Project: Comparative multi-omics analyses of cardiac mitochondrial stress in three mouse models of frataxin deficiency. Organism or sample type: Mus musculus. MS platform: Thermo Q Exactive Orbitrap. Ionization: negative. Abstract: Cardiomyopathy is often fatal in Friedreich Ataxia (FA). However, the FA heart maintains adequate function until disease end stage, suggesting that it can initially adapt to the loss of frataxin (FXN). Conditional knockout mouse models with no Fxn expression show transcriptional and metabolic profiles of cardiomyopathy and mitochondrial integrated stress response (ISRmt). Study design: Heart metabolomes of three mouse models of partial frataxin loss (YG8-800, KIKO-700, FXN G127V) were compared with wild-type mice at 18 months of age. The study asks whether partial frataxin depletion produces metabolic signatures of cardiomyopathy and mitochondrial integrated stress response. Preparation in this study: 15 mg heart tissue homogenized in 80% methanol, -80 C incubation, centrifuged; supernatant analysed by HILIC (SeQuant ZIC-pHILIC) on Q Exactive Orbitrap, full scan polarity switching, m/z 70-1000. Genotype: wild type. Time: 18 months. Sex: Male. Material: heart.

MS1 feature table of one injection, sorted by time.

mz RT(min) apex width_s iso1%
523.020 9.34 2.7e4 42 -
158.034 9.34 2.2e4 18 -
216.992 9.34 2.0e4 30 -
140.072 9.34 1.9e4 24 -
199.097 9.34 1.6e4 18 -
239.040 9.36 1.0e5 19 -
321.043 9.36 3.9e4 19 -
397.029 9.36 3.5e4 17 -
97.004 9.36 3.3e4 18 -
150.042 9.36 2.9e4 19 -
127.076 9.36 1.8e4 42 -
479.031 9.36 1.7e4 6 -
192.088 9.38 6.0e4 13 -
214.996 9.38 4.4e4 20 -
190.072 9.38 2.7e4 12 -
381.051 9.38 2.2e4 13 -
195.041 9.38 1.7e4 8 -
269.212 9.38 1.5e4 10 -
186.041 9.38 1.3e4 15 -
171.066 9.40 6.5e4 125 -
296.998 9.40 1.4e4 10 -
244.067 9.43 1.2e5 17 -
419.063 9.43 4.6e4 14 -
242.014 9.43 3.3e4 20 -
173.056 9.43 2.4e4 22 -
172.098 9.43 2.2e4 90 -
420.144 9.45 3.5e4 15 -
109.008 9.45 2.2e4 8 -
177.048 9.45 2.1e4 9 -
119.039 9.45 2.0e4 13 -
418.069 9.45 1.6e4 8 -
138.039 9.45 1.4e4 21 -
149.945 9.45 1.3e4 17 -
128.010 9.47 3.0e4 100 -
137.940 9.47 1.4e4 27 -
139.023 9.49 1.8e4 53 -
365.031 9.51 4.6e4 43 -
463.012 9.51 2.9e4 43 -
383.114 9.51 2.5e4 10 -
175.072 9.51 2.5e4 10 -
168.033 9.51 2.2e4 10 -
204.000 9.51 2.1e4 38 -
172.958 9.51 2.1e4 41 -
316.116 9.51 2.1e4 10 -
199.097 9.51 2.1e4 19 -
447.034 9.51 1.9e4 37 -
143.054 9.53 2.2e4 41 -
196.029 9.53 1.8e4 5 -
168.041 9.53 1.7e4 19 -
172.025 9.53 1.5e4 37 -
152.996 9.56 1.0e5 24 -
149.988 9.56 4.3e4 54 -
235.953 9.56 2.6e4 27 -
301.980 9.56 2.6e4 36 -
109.000 9.56 2.6e4 57 -
305.023 9.56 2.5e4 48 -
185.057 9.56 1.7e4 28 -
125.900 9.58 2.4e4 32 -
149.010 9.58 2.2e4 73 -
135.895 9.58 1.9e4 10 -
266.006 9.58 1.8e4 9 -
202.029 9.58 1.7e4 15 -
132.868 9.58 1.3e4 26 -
130.042 9.60 4.7e4 17 -
177.048 9.60 2.2e4 13 -
119.039 9.60 1.8e4 13 -
211.036 9.60 1.7e4 14 -
183.041 9.60 1.6e4 13 -
164.039 9.62 6.7e4 14 -
135.031 9.62 5.4e4 24 -
109.008 9.62 2.2e4 13 -
150.042 9.62 2.1e4 13 -
153.067 9.62 2.0e4 61 -
171.041 9.62 1.8e4 29 -
128.040 9.62 1.5e4 41 -
146.082 9.62 1.4e4 10 -
156.001 9.62 1.4e4 12 -
357.078 9.62 1.3e4 10 -
89.027 9.64 1.3e5 17 -
116.928 9.64 9.3e4 47 -
253.093 9.64 6.4e4 20 -
150.001 9.64 5.5e4 21 -
136.891 9.64 4.6e4 26 -
194.906 9.64 4.1e4 26 -
181.009 9.64 2.5e4 42 -
137.967 9.64 1.8e4 19 -
254.061 9.64 1.7e4 11 -
178.973 9.64 1.6e4 19 -
175.025 9.64 1.4e4 11 -
177.048 9.66 2.4e4 10 -
208.934 9.66 2.2e4 42 -
163.051 9.66 1.9e4 71 -
246.981 9.66 1.8e4 27 -
110.044 9.66 1.5e4 13 -
223.020 9.68 7.7e4 47 -
391.571 9.68 3.7e4 13 -
806.130 9.68 3.1e4 9 -
200.056 9.68 1.4e4 9 -
122.036 9.68 1.2e4 8 -
302.073 9.71 3.7e4 15 -
